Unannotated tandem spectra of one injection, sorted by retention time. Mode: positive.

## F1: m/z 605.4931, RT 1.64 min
-----
  575.4919:13%
  566.4894:8%
  565.9678:19%
  545.9890:23%
  545.4904:94%
  544.4884:7%
  527.4747:7%
  489.4746:8%
  321.9303:8%
  319.9414:6%
  265.9482:7%
  256.9725:7%
  247.9301:8%
  188.9675:30%
  173.9451:13%
  172.9537:6%
  170.9580:100%
  168.9597:7%
  155.9342:17%
  153.9523:7%
  152.9471:61%
  137.9236:10%
-----

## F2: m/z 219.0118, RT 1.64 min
-----
  200.9974:5%
  186.9895:4%
  161.9955:7%
  160.0156:5%
  159.0068:100%
  158.9532:10%
  145.9778:19%
  143.9833:48%
  143.9314:14%
  142.9772:9%
  140.9967:29%
  134.9544:5%
  122.9827:10%
  119.0058:6%
  117.0168:6%
  112.9579:8%
  111.0206:4%
  107.9662:5%
  99.0024:4%
  98.0014:5%
  97.0074:17%
  88.9913:7%
-----

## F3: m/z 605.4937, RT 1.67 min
-----
  576.4915:7%
  575.4919:8%
  545.4869:87%
  536.4761:11%
  365.0836:25%
  352.0924:8%
  351.0892:54%
  321.9315:10%
  285.0577:7%
  249.0588:10%
  247.0408:14%
  223.0322:7%
  188.9668:13%
  173.9463:12%
  172.9526:13%
  171.9574:8%
  170.9565:100%
  159.0253:8%
  157.0118:22%
  155.9334:17%
  152.9471:43%
  137.9201:10%
-----

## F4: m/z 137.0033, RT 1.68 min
-----
  134.9440:3%
  118.9878:3%
  116.0070:12%
  110.0940:2%
  105.9047:2%
  105.0094:3%
  104.0142:18%
  102.9510:4%
  101.8616:2%
  99.0058:8%
  97.0055:8%
  95.9987:54%
  95.8935:3%
  95.1252:4%
  95.0091:100%
  90.0054:2%
  87.9981:5%
  86.9925:49%
  86.0046:8%
  78.0472:3%
  77.9870:36%
  77.9670:3%
-----

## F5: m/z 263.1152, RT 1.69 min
-----
  240.8090:5%
  219.0871:5%
  218.9554:5%
  185.9543:5%
  176.0494:6%
  168.9352:8%
  167.9145:5%
  158.9544:33%
  157.0146:6%
  143.9335:6%
  134.9648:7%
  116.9690:8%
  115.9675:5%
  114.9703:11%
  105.9493:9%
  101.0100:9%
  100.0455:11%
  99.0438:100%
  96.9616:7%
  87.0432:6%
  85.0290:5%
  81.0336:15%
-----

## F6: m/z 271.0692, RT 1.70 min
-----
  241.0647:72%
  241.0404:26%
  237.0237:91%
  234.0527:27%
  233.1361:29%
  233.0323:100%
  221.0932:27%
  215.0234:45%
  194.0582:34%
  183.9781:31%
  182.0138:29%
  173.0111:44%
  171.0362:60%
  159.0307:48%
  157.0103:27%
  155.0244:37%
  146.9992:48%
  128.9874:38%
  116.9850:38%
  110.9759:36%
  107.0095:33%
  98.9773:70%
-----

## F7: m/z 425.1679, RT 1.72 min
-----
  283.0397:3%
  263.1127:9%
  263.0930:8%
  227.1239:3%
  208.0012:3%
  179.0236:4%
  169.0880:3%
  167.0312:3%
  165.0752:12%
  160.0392:3%
  156.0639:2%
  145.0507:3%
  129.0535:30%
  117.0542:7%
  100.0495:6%
  99.0440:100%
  93.0207:3%
  85.0293:8%
  84.9622:3%
  83.0493:10%
  81.0354:8%
  81.0209:7%
-----

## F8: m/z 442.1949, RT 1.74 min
-----
  263.1144:28%
  248.0799:3%
  245.1071:7%
  237.0428:3%
  234.9873:5%
  233.0291:4%
  197.0110:3%
  165.0733:5%
  165.0552:3%
  159.0181:4%
  147.0617:6%
  145.0525:3%
  130.1011:4%
  129.0948:3%
  129.0525:14%
  117.0543:7%
  100.0473:4%
  99.0438:100%
  97.0323:5%
  85.0255:9%
  84.0540:3%
  81.0329:15%
-----

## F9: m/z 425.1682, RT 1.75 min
-----
  268.9566:19%
  263.1185:29%
  241.0534:13%
  237.0182:11%
  213.0690:11%
  208.9893:10%
  202.9798:11%
  168.0390:13%
  164.0837:11%
  163.0385:12%
  159.0124:26%
  147.0100:15%
  145.0525:10%
  140.0684:31%
  129.0517:30%
  125.1003:17%
  109.0282:14%
  99.0440:100%
  91.0404:12%
  83.0424:9%
  81.0334:55%
  73.0282:15%
-----

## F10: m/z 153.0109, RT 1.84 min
-----
  142.9944:8%
  141.9877:19%
  141.0166:41%
  140.9792:43%
  138.9983:15%
  132.0123:10%
  123.0079:20%
  122.9680:6%
  118.9850:7%
  118.0179:10%
  114.0024:8%
  110.0225:19%
  109.0098:16%
  108.9892:30%
  104.9965:25%
  104.9592:12%
  101.0118:16%
  97.0068:100%
  79.0223:10%
  78.9963:48%
  74.9850:8%
  72.9357:8%
-----

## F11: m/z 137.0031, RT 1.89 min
-----
  121.0407:8%
  118.9927:6%
  116.9130:7%
  116.0041:8%
  108.0873:7%
  108.0104:6%
  105.0020:6%
  104.0125:50%
  98.9752:7%
  95.9967:88%
  95.0086:100%
  94.9913:19%
  94.0440:6%
  87.9986:18%
  87.9289:8%
  86.9924:94%
  86.0030:66%
  83.1104:12%
  78.0091:6%
  77.9868:13%
  76.9811:6%
  74.0123:6%
-----

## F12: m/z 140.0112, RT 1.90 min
-----
  127.9498:10%
  125.0016:5%
  124.9646:29%
  120.0277:7%
  116.9941:9%
  111.9971:13%
  109.9663:15%
  106.9950:11%
  106.9557:17%
  101.9915:14%
  99.0032:25%
  97.0063:100%
  84.0046:12%
  80.0230:6%
  79.0151:28%
  78.9958:5%
-----

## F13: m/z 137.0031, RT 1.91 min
-----
  125.0121:15%
  122.0366:5%
  120.9648:24%
  118.9457:3%
  116.9948:3%
  116.0043:12%
  108.0123:11%
  105.0024:10%
  104.0152:25%
  103.9236:4%
  100.9347:3%
  98.1007:2%
  97.0075:14%
  95.9990:60%
  95.0096:100%
  94.9786:3%
  94.0429:6%
  86.9933:64%
  86.0035:45%
  77.9856:41%
  77.9570:3%
  76.9984:21%
-----

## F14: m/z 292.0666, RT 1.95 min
-----
  253.0545:24%
  237.0212:100%
  223.0528:40%
  221.0182:28%
  219.0200:49%
  201.0146:36%
  189.0083:46%
  187.0265:27%
  177.0049:37%
  176.0339:25%
  170.9984:26%
  158.9962:29%
  156.9842:35%
  152.9873:62%
  146.9982:46%
  146.0216:27%
  134.0273:22%
  128.9882:26%
  116.9851:49%
  110.9749:58%
  98.9743:60%
  97.0245:48%
-----

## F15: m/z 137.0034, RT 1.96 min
-----
  125.0096:11%
  123.9773:4%
  123.0070:5%
  118.0005:6%
  116.0034:6%
  109.9830:6%
  107.0033:6%
  104.0145:52%
  102.9487:6%
  99.0068:3%
  97.0031:17%
  95.9983:89%
  95.0081:100%
  93.0000:6%
  87.9938:6%
  87.9295:6%
  86.9933:88%
  86.0050:6%
  81.8865:5%
  79.9839:8%
  79.0218:8%
  77.9893:35%
-----

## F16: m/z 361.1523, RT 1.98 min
-----
  335.0654:50%
  317.0485:19%
  292.0844:15%
  283.0794:39%
  281.0812:22%
  265.0923:12%
  265.0303:12%
  243.0622:12%
  215.0246:28%
  180.9735:20%
  173.0084:37%
  164.0857:15%
  153.0246:12%
  140.9612:12%
  132.9783:14%
  99.0446:100%
  98.9736:16%
  87.0472:17%
  81.0339:43%
  79.0188:13%
  71.0459:18%
  70.0620:17%
-----

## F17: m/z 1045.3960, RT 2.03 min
-----
  777.0768:5%
  606.1133:4%
  545.1929:3%
  523.2073:7%
  505.1970:6%
  469.1738:3%
  343.1395:5%
  319.0247:3%
  316.0167:4%
  284.7006:3%
  264.1157:6%
  263.1138:79%
  261.1043:7%
  243.0892:3%
  165.0756:7%
  147.0736:3%
  129.0535:11%
  127.0418:4%
  117.0546:20%
  101.0500:3%
  99.0439:100%
  81.0333:7%
-----

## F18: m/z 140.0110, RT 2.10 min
-----
  131.9941:17%
  127.9507:16%
  127.0009:8%
  125.9691:14%
  125.0019:6%
  124.9622:13%
  123.9795:7%
  122.9675:15%
  122.0173:16%
  118.9957:58%
  117.0141:33%
  115.0175:13%
  110.0065:7%
  108.9709:11%
  102.0008:13%
  99.0024:60%
  97.0079:100%
  96.0092:22%
  90.9868:38%
  79.0191:21%
  78.9959:70%
  78.9567:12%
-----

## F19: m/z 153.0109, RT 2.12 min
-----
  150.9649:4%
  141.9883:9%
  141.0171:14%
  140.9779:10%
  139.0021:4%
  134.9202:3%
  127.9764:3%
  123.0102:14%
  122.9703:3%
  118.9493:2%
  116.9969:4%
  115.0168:5%
  110.0159:14%
  109.0113:9%
  108.9904:6%
  107.0085:3%
  104.9940:12%
  101.0135:18%
  97.0070:100%
  79.0202:5%
  78.9963:22%
  74.9322:4%
-----

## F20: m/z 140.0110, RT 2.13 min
-----
  125.9744:15%
  125.0072:14%
  124.9631:30%
  122.9865:6%
  110.9841:7%
  109.9775:16%
  109.9596:5%
  108.9758:17%
  106.9891:6%
  106.9456:4%
  105.0096:10%
  104.9620:7%
  101.9931:10%
  99.0030:13%
  98.9897:10%
  97.0083:100%
  88.9934:10%
  80.9927:22%
  79.0185:23%
  78.9971:24%
-----

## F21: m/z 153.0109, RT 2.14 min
-----
  141.9872:11%
  141.0147:28%
  140.9753:29%
  138.9995:11%
  131.0193:6%
  123.0076:29%
  122.9703:13%
  120.9900:6%
  118.0177:33%
  115.0183:7%
  110.0183:29%
  108.9918:5%
  105.9911:6%
  104.9950:21%
  101.0121:24%
  97.0077:100%
  92.0316:7%
  88.9951:7%
  83.9908:4%
  79.0206:4%
  78.9961:43%
  74.9843:4%
-----

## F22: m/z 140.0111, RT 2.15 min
-----
  125.9704:9%
  125.0024:15%
  124.9647:14%
  123.9879:8%
  118.9958:6%
  117.0163:23%
  115.0199:4%
  110.0070:7%
  108.9699:4%
  99.0027:100%
  97.0082:74%
  90.9873:5%
  88.9896:9%
  80.9922:9%
  79.0211:7%
  78.9966:41%
  76.9616:11%
-----

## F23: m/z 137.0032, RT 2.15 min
-----
  125.0114:11%
  122.9697:2%
  116.0052:10%
  107.9911:4%
  104.0139:53%
  99.0036:10%
  98.0166:3%
  97.0006:2%
  95.9985:100%
  95.0080:76%
  94.1085:4%
  94.0406:3%
  87.9954:4%
  87.9288:3%
  86.9937:76%
  86.0034:17%
  77.9906:14%
  76.9964:10%
-----

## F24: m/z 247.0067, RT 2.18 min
-----
  204.9404:9%
  189.9154:12%
  187.0027:77%
  186.9289:93%
  171.9052:56%
  168.9906:52%
  168.9187:34%
  159.0065:100%
  158.9833:5%
  154.8948:4%
  153.8933:28%
  143.9848:35%
  143.0122:39%
  142.9885:4%
  140.9964:24%
  127.9898:6%
  126.9230:10%
  125.0017:13%
  109.9773:4%
  108.9136:6%
  97.0067:11%
  90.9019:15%
-----

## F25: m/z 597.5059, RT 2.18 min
-----
  565.9488:8%
  545.9604:5%
  545.4818:13%
  537.4946:6%
  529.4954:5%
  528.9969:28%
  528.9549:5%
  528.4986:100%
  519.9985:11%
  519.4885:26%
  507.4973:11%
  451.4887:7%
  442.4756:6%
  342.8923:5%
  234.9786:5%
  207.0042:5%
  173.0000:6%
  170.9573:8%
  154.9858:19%
  136.9749:11%
  134.9611:5%
  95.0084:5%
-----

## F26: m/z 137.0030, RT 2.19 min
-----
  125.0105:11%
  120.9576:3%
  116.0052:17%
  109.9865:7%
  104.0144:28%
  103.9953:7%
  99.9985:5%
  97.0065:7%
  95.9983:100%
  95.0824:4%
  95.0086:88%
  89.9746:3%
  87.9932:6%
  87.0539:3%
  86.9922:63%
  86.9363:3%
  86.0036:28%
  85.9246:3%
  81.9969:3%
  77.9891:33%
  77.0030:18%
  69.9868:5%
-----

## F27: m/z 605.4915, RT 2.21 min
-----
  575.9858:7%
  575.4899:23%
  545.9861:29%
  545.4875:100%
  536.4825:7%
  527.4859:6%
  489.4721:11%
  467.6757:5%
  453.9578:9%
  247.9296:8%
  188.9667:8%
  173.9419:8%
  172.9575:6%
  171.9583:7%
  170.9575:100%
  168.9611:7%
  155.9346:14%
  154.9509:9%
  152.9482:62%
  152.9281:6%
  137.9250:8%
  123.9894:9%
-----

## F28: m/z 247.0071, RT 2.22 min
-----
  204.9388:10%
  189.9145:17%
  187.0023:83%
  186.9278:66%
  172.9006:4%
  171.9058:67%
  168.9928:42%
  168.9179:26%
  159.0069:100%
  153.8935:27%
  143.9834:33%
  143.0118:57%
  141.9923:7%
  140.9963:26%
  127.9924:4%
  126.9240:7%
  125.9774:4%
  125.0011:16%
  109.9780:6%
  108.9130:8%
  99.0016:8%
  90.9037:22%
-----

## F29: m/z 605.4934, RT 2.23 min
-----
  575.4990:9%
  566.9670:8%
  566.4882:6%
  565.9582:18%
  546.4893:9%
  545.9866:40%
  545.4894:86%
  536.4757:10%
  527.4894:8%
  489.4912:9%
  342.9118:6%
  321.9256:10%
  299.9326:8%
  247.9350:15%
  188.9671:13%
  173.9424:12%
  170.9570:100%
  168.9617:12%
  155.9377:11%
  152.9477:58%
  137.9216:15%
  95.0099:7%
-----

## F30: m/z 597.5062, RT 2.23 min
-----
  565.9600:5%
  545.9544:6%
  537.5071:13%
  530.0065:5%
  529.4951:5%
  529.0078:8%
  528.7581:5%
  528.4937:100%
  521.4520:5%
  519.4875:21%
  507.4964:5%
  498.4922:13%
  454.9349:6%
  451.9865:5%
  451.4856:7%
  442.4928:9%
  395.4857:4%
  341.9390:5%
  186.9856:6%
  172.9967:5%
  154.9824:8%
  136.9761:6%
-----

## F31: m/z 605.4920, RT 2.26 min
-----
  576.4796:5%
  575.4623:10%
  565.9756:8%
  546.4926:6%
  545.9929:16%
  545.9636:17%
  545.4865:82%
  544.4946:9%
  536.4830:15%
  433.9507:9%
  341.9330:5%
  299.9254:6%
  259.9301:7%
  247.9310:5%
  247.0018:7%
  188.9675:19%
  172.9510:9%
  171.9598:27%
  170.9578:100%
  155.9356:8%
  152.9468:75%
  137.9197:14%
-----

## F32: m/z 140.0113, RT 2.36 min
-----
  125.0003:21%
  124.9623:32%
  122.9708:8%
  121.9976:4%
  119.0187:16%
  118.9900:14%
  117.0053:13%
  108.9992:8%
  107.9614:4%
  106.9538:10%
  99.0022:66%
  97.0079:100%
  96.9824:6%
  90.9810:15%
  88.0033:9%
  80.9908:19%
  78.9960:19%
  78.9663:10%
-----

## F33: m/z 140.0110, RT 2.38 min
-----
  127.9511:15%
  127.9144:12%
  125.9719:16%
  124.9644:18%
  123.9766:8%
  122.0147:8%
  120.9909:22%
  120.9524:8%
  111.0008:7%
  110.9828:10%
  110.0136:16%
  109.9782:7%
  109.0107:10%
  108.9894:9%
  105.0107:12%
  101.0043:7%
  99.0028:100%
  97.9886:10%
  97.0069:94%
  95.9746:9%
  88.9912:10%
  78.9964:54%
-----

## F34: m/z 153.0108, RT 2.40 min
-----
  141.9866:13%
  141.0149:16%
  140.9785:9%
  139.0012:5%
  132.0086:4%
  123.0065:18%
  122.9702:15%
  120.9899:4%
  118.0165:15%
  115.0111:4%
  110.0184:19%
  109.0118:18%
  108.9884:10%
  107.0062:4%
  104.9992:18%
  104.9537:5%
  101.0128:25%
  97.0074:100%
  92.0124:5%
  88.9909:7%
  82.0059:3%
  78.9965:38%
-----

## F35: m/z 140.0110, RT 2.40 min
-----
  127.9505:12%
  126.9943:13%
  124.9988:30%
  124.9657:46%
  123.9777:8%
  122.9853:7%
  122.9665:10%
  122.9487:14%
  119.0162:27%
  118.9957:15%
  116.9329:12%
  110.0100:12%
  108.9690:10%
  107.9630:13%
  107.9459:15%
  106.0093:13%
  101.0070:12%
  99.0030:100%
  97.0079:96%
  81.0159:10%
  80.9925:44%
  78.9957:16%
-----

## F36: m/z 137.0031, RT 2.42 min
-----
  125.0118:7%
  116.0065:20%
  108.9700:2%
  108.0091:2%
  104.0141:38%
  103.9903:3%
  102.9505:3%
  99.0044:7%
  98.9823:3%
  97.0036:8%
  95.9985:78%
  95.0085:100%
  92.1102:3%
  87.9979:10%
  87.9256:5%
  87.1039:3%
  86.9928:56%
  86.0048:31%
  79.9977:3%
  78.9746:3%
  77.9867:20%
  76.9979:6%
-----

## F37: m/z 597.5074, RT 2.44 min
-----
  566.9609:9%
  545.9977:5%
  545.9527:7%
  538.4954:6%
  529.4962:12%
  529.0015:22%
  528.4995:100%
  519.7441:8%
  519.4941:30%
  508.4916:5%
  508.0031:8%
  451.4820:12%
  442.9934:5%
  442.4874:5%
  433.4816:6%
  425.0838:5%
  413.2798:5%
  395.4812:9%
  246.9217:5%
  172.9938:7%
  154.9888:11%
  136.9746:11%
-----

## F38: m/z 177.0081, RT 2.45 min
-----
  147.0046:5%
  146.0076:4%
  126.0090:5%
  125.0117:10%
  118.9960:4%
  118.0006:4%
  117.0029:20%
  116.0049:19%
  108.9954:6%
  107.9889:3%
  105.0126:11%
  104.0141:51%
  98.0072:2%
  97.0025:8%
  96.0049:31%
  95.0089:100%
  87.9949:6%
  86.9964:15%
  86.0035:23%
  78.9885:2%
  77.9879:3%
  76.9979:4%
-----

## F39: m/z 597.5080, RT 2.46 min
-----
  565.9814:4%
  565.2736:4%
  537.5050:11%
  529.9781:6%
  529.5007:8%
  528.9991:36%
  528.4977:100%
  521.7032:6%
  521.0070:5%
  519.9936:10%
  519.4938:17%
  516.4996:6%
  513.2234:7%
  498.9993:7%
  498.4940:6%
  463.4774:8%
  451.4906:8%
  433.9440:7%
  247.9376:5%
  233.9668:4%
  154.9817:5%
  136.9736:5%
-----

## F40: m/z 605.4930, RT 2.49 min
-----
  586.2645:5%
  575.4835:14%
  566.4772:7%
  565.9661:4%
  545.9930:19%
  545.4863:53%
  453.9404:5%
  452.9490:5%
  321.9285:14%
  319.9363:5%
  247.9337:5%
  188.9643:20%
  185.9525:9%
  173.9446:9%
  172.9535:5%
  171.9559:7%
  170.9579:100%
  169.9563:5%
  168.9611:7%
  155.9343:16%
  152.9447:38%
  137.9214:11%
-----

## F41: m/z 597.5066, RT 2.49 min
-----
  537.4993:6%
  529.9908:6%
  529.4961:18%
  528.9950:28%
  528.4966:100%
  521.2311:7%
  519.4967:14%
  507.5045:10%
  498.4975:15%
  442.9876:6%
  397.9959:5%
  395.4859:20%
  320.9113:5%
  313.0882:5%
  231.0928:5%
  176.0344:5%
  172.9955:6%
  170.9634:9%
  161.0070:6%
  152.9462:8%
  136.9749:12%
  120.9387:5%
-----

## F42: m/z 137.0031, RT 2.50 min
-----
  125.0122:5%
  120.9633:5%
  116.0058:23%
  114.9828:4%
  104.0146:46%
  102.9485:3%
  97.0050:12%
  95.9985:79%
  95.1339:4%
  95.0572:4%
  95.0085:100%
  90.0033:4%
  87.9936:6%
  86.9934:67%
  86.9705:3%
  86.0013:9%
  85.9238:3%
  82.9627:3%
  78.0100:3%
  77.9885:21%
  74.9738:3%
  72.9232:4%
-----

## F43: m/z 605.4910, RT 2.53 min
-----
  577.0029:5%
  575.5006:21%
  565.9705:16%
  546.4582:6%
  545.9921:13%
  545.4872:62%
  544.9994:7%
  527.9760:5%
  527.4778:8%
  489.4893:7%
  433.9475:8%
  431.1383:6%
  247.9306:6%
  193.0791:6%
  188.9678:16%
  173.9458:14%
  170.9574:100%
  168.9629:10%
  155.9344:18%
  152.9481:43%
  137.9238:6%
  102.9780:5%
-----

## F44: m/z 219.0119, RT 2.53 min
-----
  219.0129:14%
  200.9982:14%
  176.9621:4%
  168.9529:4%
  166.9770:5%
  163.9911:4%
  159.0068:100%
  158.9537:15%
  157.0132:5%
  144.9690:4%
  143.9843:38%
  143.9295:6%
  142.9741:3%
  140.9911:7%
  125.9724:5%
  120.9429:5%
  107.9641:3%
  99.0030:6%
  97.0082:7%
  90.0023:4%
  87.0015:5%
  78.9967:4%
-----

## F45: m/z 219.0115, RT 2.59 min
-----
  219.0081:4%
  175.0915:4%
  163.9786:4%
  161.9971:6%
  161.0115:8%
  159.0082:100%
  158.9541:24%
  158.0115:4%
  152.9613:6%
  145.9935:9%
  145.9813:8%
  144.9695:4%
  143.9854:44%
  143.9285:9%
  140.9956:7%
  134.9535:6%
  125.9834:4%
  118.0072:4%
  108.0023:10%
  98.9990:9%
  97.0071:6%
  78.9927:4%
-----

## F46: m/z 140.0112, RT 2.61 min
-----
  131.9984:11%
  125.9767:9%
  125.0016:20%
  124.9697:52%
  123.8457:11%
  119.0130:11%
  117.0140:11%
  110.0102:12%
  108.9998:12%
  106.9531:19%
  106.0126:13%
  101.9912:12%
  99.0029:100%
  98.9813:9%
  97.0076:64%
  96.9812:14%
  92.9749:10%
  82.0066:12%
  80.9920:65%
  80.0037:9%
  78.9964:91%
  76.9627:9%
-----

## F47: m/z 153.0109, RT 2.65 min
-----
  143.9673:6%
  141.9866:15%
  141.0152:23%
  140.9805:25%
  138.9991:16%
  135.9186:5%
  132.0148:5%
  124.0083:6%
  123.0121:36%
  122.9719:11%
  120.0240:5%
  118.0154:9%
  110.0190:33%
  109.0121:5%
  106.9736:20%
  104.9945:6%
  101.0133:10%
  97.0082:100%
  92.0103:6%
  88.9911:12%
  79.0194:9%
  78.9972:45%
-----

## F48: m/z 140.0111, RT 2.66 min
-----
  125.9751:17%
  125.0014:20%
  124.9634:57%
  123.9920:27%
  122.9847:16%
  119.0126:15%
  117.0104:11%
  110.9838:35%
  110.0078:27%
  104.9584:8%
  101.9929:13%
  99.0032:100%
  97.0061:56%
  88.9787:10%
  80.9927:11%
  78.9962:57%
-----

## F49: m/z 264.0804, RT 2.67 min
-----
  249.0111:29%
  231.0051:23%
  212.9942:23%
  203.0228:29%
  198.9954:23%
  195.0026:24%
  185.0110:26%
  180.9845:58%
  171.0001:43%
  167.0015:32%
  162.9734:32%
  161.0115:22%
  158.9536:23%
  152.9905:67%
  134.9783:100%
  116.9874:26%
  104.0136:21%
  98.9756:25%
  95.0090:43%
  84.9585:54%
  79.0536:21%
  79.0202:45%
-----

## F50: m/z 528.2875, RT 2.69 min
-----
  410.7205:12%
  410.2163:27%
  402.2229:35%
  401.7171:39%
  401.2099:100%
  311.1196:13%
  299.1195:17%
  283.1311:15%
  281.1057:11%
  279.0697:11%
  275.1411:13%
  265.1351:15%
  225.0773:10%
  222.0829:12%
  214.0855:31%
  213.0778:16%
  203.0227:18%
  189.0051:13%
  170.9949:13%
  143.0150:15%
  133.1067:13%
  84.9606:14%
-----

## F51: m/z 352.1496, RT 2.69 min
-----
  311.1140:47%
  299.1179:90%
  265.1268:29%
  243.0732:34%
  225.0755:36%
  213.0777:88%
  211.0432:32%
  203.0220:37%
  189.0107:32%
  185.0141:69%
  171.0000:46%
  167.0037:32%
  161.0115:54%
  152.9897:57%
  152.0244:58%
  150.9512:46%
  145.1000:30%
  143.0068:100%
  134.9805:32%
  116.9837:42%
  93.0711:33%
  79.0194:29%
-----

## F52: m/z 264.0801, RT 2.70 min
-----
  249.0060:48%
  245.0163:35%
  212.9930:43%
  198.9970:29%
  185.0124:30%
  180.9876:95%
  176.9903:26%
  170.9988:34%
  168.9501:33%
  167.0012:41%
  164.0112:28%
  162.9758:44%
  158.9551:32%
  152.9895:100%
  142.9514:40%
  138.9875:25%
  134.9781:64%
  116.9809:35%
  114.0170:33%
  91.0540:27%
  84.9570:51%
  79.0203:67%
-----

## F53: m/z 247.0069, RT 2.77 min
-----
  204.9369:7%
  189.9153:14%
  188.0054:5%
  187.0020:86%
  186.9286:91%
  173.8991:5%
  171.9032:52%
  168.9912:23%
  168.9178:43%
  160.0109:11%
  159.0069:100%
  153.8949:35%
  146.9440:5%
  143.9829:31%
  143.0108:39%
  140.9967:36%
  126.9219:6%
  125.0019:19%
  109.9764:5%
  108.9142:20%
  90.9029:23%
  80.9922:5%
-----

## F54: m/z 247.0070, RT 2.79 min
-----
  204.9424:4%
  189.9177:8%
  187.0029:73%
  186.9286:76%
  185.0085:4%
  173.8980:4%
  171.9050:44%
  168.9911:27%
  168.9178:20%
  161.9936:3%
  159.0065:100%
  153.8942:43%
  143.9835:31%
  143.0124:60%
  140.9947:19%
  140.9634:3%
  126.9240:5%
  125.9720:8%
  125.0015:18%
  108.9139:10%
  90.9033:14%
  87.9030:3%
-----

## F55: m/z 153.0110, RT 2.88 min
-----
  150.9656:6%
  149.9945:6%
  147.9256:7%
  142.9958:14%
  141.9899:19%
  141.0147:28%
  140.9788:21%
  139.0620:9%
  137.9275:7%
  132.0137:7%
  123.0069:9%
  122.9862:11%
  117.8965:9%
  115.0201:8%
  114.0043:6%
  106.9760:24%
  104.9950:10%
  101.0152:36%
  97.0076:100%
  90.9742:12%
  88.9522:7%
  78.9964:33%
-----

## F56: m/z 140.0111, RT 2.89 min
-----
  129.9698:11%
  127.9546:7%
  126.9245:5%
  124.9997:8%
  124.9647:44%
  123.9633:8%
  117.9996:5%
  111.9573:7%
  110.9865:5%
  110.9296:6%
  110.0084:14%
  107.9447:7%
  106.9548:15%
  99.0039:100%
  98.0045:8%
  97.0064:55%
  96.9681:7%
  90.9882:8%
  89.9885:16%
  87.9869:8%
  80.9887:5%
  78.9939:6%
-----

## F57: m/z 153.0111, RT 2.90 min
-----
  141.0170:16%
  140.9788:29%
  138.9988:10%
  132.0145:8%
  127.0027:7%
  123.0062:20%
  118.0178:8%
  115.0179:10%
  114.0040:8%
  110.0174:26%
  108.9951:12%
  107.9833:7%
  106.9583:8%
  104.9935:17%
  101.0145:18%
  97.0067:100%
  96.9725:9%
  90.9795:15%
  90.9449:8%
  88.9815:9%
  78.9939:20%
  70.9406:7%
-----

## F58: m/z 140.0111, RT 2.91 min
-----
  127.9507:21%
  124.9982:12%
  124.9639:15%
  123.9753:22%
  122.9860:10%
  120.9887:12%
  119.0146:39%
  117.0097:30%
  115.0192:15%
  110.9866:7%
  108.9872:22%
  101.9972:16%
  99.0011:36%
  98.9730:13%
  97.0076:100%
  96.9701:8%
  88.9944:19%
  80.9905:26%
  78.9971:41%
  76.9288:14%
-----

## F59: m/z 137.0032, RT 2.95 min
-----
  125.0085:5%
  116.1119:3%
  116.0072:8%
  115.8458:3%
  108.0098:5%
  104.0138:67%
  101.8494:3%
  99.0064:13%
  96.9991:19%
  95.9987:96%
  95.0508:3%
  95.0086:100%
  90.9957:4%
  88.9359:3%
  87.9277:10%
  86.9931:91%
  86.0028:41%
  83.0169:3%
  79.0195:4%
  77.9870:29%
  76.9990:7%
  73.9800:3%
-----

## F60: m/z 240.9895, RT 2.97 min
-----
  211.0505:4%
  199.9989:3%
  198.9938:7%
  186.0415:4%
  180.9839:41%
  180.9510:4%
  165.9432:3%
  163.9462:3%
  163.0075:3%
  162.9738:11%
  152.9926:3%
  152.9709:3%
  140.0094:9%
  134.9783:20%
  120.9825:3%
  120.8991:3%
  116.9659:4%
  112.9676:3%
  111.0816:3%
  104.0609:3%
  102.9693:32%
  84.9596:100%
-----

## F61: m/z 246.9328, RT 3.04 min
-----
  204.9370:8%
  189.9160:33%
  189.8939:6%
  187.0014:58%
  186.9282:86%
  171.9061:80%
  170.9171:4%
  168.9905:35%
  168.9172:34%
  159.0070:100%
  153.8944:46%
  143.9840:41%
  143.0126:61%
  140.9961:23%
  127.9889:7%
  126.9254:9%
  125.9712:5%
  125.0025:22%
  109.9783:14%
  108.9148:17%
  97.0075:5%
  90.9030:21%
-----

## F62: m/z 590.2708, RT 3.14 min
-----
  552.2599:8%
  551.7642:67%
  551.2667:100%
  550.7575:32%
  550.2594:18%
  485.7309:10%
  485.2449:27%
  484.7295:9%
  484.2352:19%
  404.2183:10%
  393.0686:12%
  369.0780:8%
  323.0836:13%
  321.0458:10%
  279.0405:76%
  261.0273:11%
  257.0648:16%
  237.0304:32%
  163.1490:11%
  135.1145:12%
  121.1021:8%
  107.0849:11%
-----

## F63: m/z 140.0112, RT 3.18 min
-----
  124.9655:8%
  121.9515:7%
  117.0128:10%
  110.0096:17%
  101.9919:14%
  99.0046:59%
  97.0078:100%
  90.9865:7%
  80.9903:37%
  78.9950:39%
  76.9570:8%
-----

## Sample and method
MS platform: Maxis II HD Bruker q-TOF
Study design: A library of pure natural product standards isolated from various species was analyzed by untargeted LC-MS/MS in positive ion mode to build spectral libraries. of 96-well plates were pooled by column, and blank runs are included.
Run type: standard
Project: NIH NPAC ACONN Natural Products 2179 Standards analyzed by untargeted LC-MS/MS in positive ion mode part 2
